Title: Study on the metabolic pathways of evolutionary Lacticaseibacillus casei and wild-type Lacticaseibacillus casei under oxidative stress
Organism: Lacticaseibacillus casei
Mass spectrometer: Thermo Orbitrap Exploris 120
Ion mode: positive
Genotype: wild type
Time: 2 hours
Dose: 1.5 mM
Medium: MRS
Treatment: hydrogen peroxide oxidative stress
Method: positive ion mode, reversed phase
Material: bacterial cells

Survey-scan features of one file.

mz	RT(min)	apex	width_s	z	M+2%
394.699	2.79	5.8e6	4	1	-
634.780	2.79	5.4e6	2	2	-
318.166	2.79	3.5e6	3	1	-
499.750	2.79	2.1e6	3	2	-
271.669	2.79	2.9e6	3	2	-
315.203	2.79	2.1e6	2	-	-
473.237	2.79	2.0e6	2	3	-
187.132	2.79	9.0e6	2	2	-
281.150	2.79	2.7e6	3	-	-
143.118	2.80	7.7e6	2	1	-
132.102	2.80	7.4e6	9	1	-
471.718	2.80	2.8e6	3	2	-
171.113	2.80	3.6e6	3	-	-
236.648	2.80	2.7e6	3	2	-
467.904	2.80	2.5e6	3	3	-
310.140	2.81	3.3e6	2	1	-
480.723	2.81	2.3e6	2	2	-
362.192	2.81	1.9e6	2	-	-
534.260	2.81	1.2e7	3	2	-
260.161	2.81	7.7e6	3	1	-
233.150	2.81	5.5e6	3	1	-
251.150	2.81	4.4e6	2	1	-
517.773	2.81	4.3e6	2	2	-
441.725	2.81	4.0e6	2	2	-
697.315	2.81	3.6e6	3	-	-
288.192	2.81	2.6e6	3	-	-
531.586	2.81	2.6e6	2	3	-
751.375	2.82	7.5e6	2	1	9
399.217	2.82	2.9e6	2	2	-
274.176	2.82	2.4e6	3	-	-
618.784	2.82	2.2e6	2	2	-
262.152	2.82	1.1e7	2	3	-
219.129	2.82	8.9e6	2	2	-
424.148	2.82	5.9e6	2	2	-
256.149	2.82	5.5e6	2	3	-
505.236	2.82	3.9e6	2	1	-
471.257	2.82	3.3e6	2	1	-
415.212	2.82	2.8e6	3	2	-
372.206	2.83	8.7e6	2	2	-
576.787	2.83	6.5e6	2	2	-
392.725	2.83	6.2e6	2	2	-
304.187	2.83	3.3e6	2	-	-
237.124	2.83	2.1e6	3	-	-
574.273	2.83	2.0e6	2	3	-
440.214	2.83	1.1e7	2	2	-
416.214	2.83	4.0e6	4	1	-
469.222	2.83	3.0e6	2	2	-
779.417	2.83	2.8e6	2	1	-
512.247	2.84	1.2e7	3	2	-
634.287	2.84	3.2e6	3	-	-
326.638	2.84	3.1e6	3	2	-
471.239	2.84	2.3e6	3	2	-
696.332	2.84	1.0e7	3	1	-
347.680	2.84	5.1e6	2	2	-
524.763	2.84	3.3e6	2	-	-
592.271	2.84	2.5e6	2	2	-
400.717	2.84	2.4e6	2	-	-
223.108	2.85	9.1e6	2	1	-
347.193	2.85	7.9e6	2	1	-
219.134	2.85	2.7e6	2	-	-
237.619	2.85	1.9e6	2	-	-
490.725	2.85	7.1e6	2	2	-
281.150	2.85	7.0e6	2	1	-
189.087	2.85	6.3e6	4	-	-
470.213	2.85	4.0e6	4	2	-
439.728	2.85	3.0e6	2	-	-
521.245	2.85	2.0e6	6	1	-
227.126	2.85	1.9e6	3	-	-
419.214	2.86	1.1e7	2	2	-
509.232	2.86	6.6e6	4	2	-
432.209	2.86	5.2e6	3	-	-
620.278	2.86	5.2e6	2	1	-
701.360	2.86	4.5e6	2	1	-
266.130	2.86	3.9e6	2	2	-
437.203	2.86	3.8e6	2	1	-
488.177	2.86	3.7e6	2	2	-
293.682	2.86	2.4e6	2	2	-
682.832	2.86	2.4e6	2	1	-
698.316	2.86	2.3e6	5	-	-
208.647	2.86	2.2e6	5	-	-
604.296	2.86	2.1e6	2	-	-
773.318	2.86	2.0e6	2	2	-
246.145	2.86	9.3e6	2	1	-
526.243	2.86	5.6e6	3	2	-
381.711	2.86	5.0e6	2	2	-
699.331	2.86	2.8e6	2	1	-
837.366	2.86	2.7e6	1	3	-
470.236	2.87	1.1e7	2	2	-
669.322	2.87	9.3e6	3	1	-
525.254	2.87	5.8e6	3	2	-
399.193	2.87	5.3e6	3	2	-
598.268	2.87	3.8e6	2	2	-
79.870	2.87	3.0e6	1	-	-
552.206	2.87	2.1e6	2	2	-
441.702	2.87	6.0e6	2	2	-
799.847	2.87	3.4e6	3	2	-
355.162	2.87	3.2e6	2	-	-
786.365	2.87	2.7e6	2	1	-
180.136	2.87	2.7e6	3	-	-
79.925	2.87	2.5e6	1	-	-
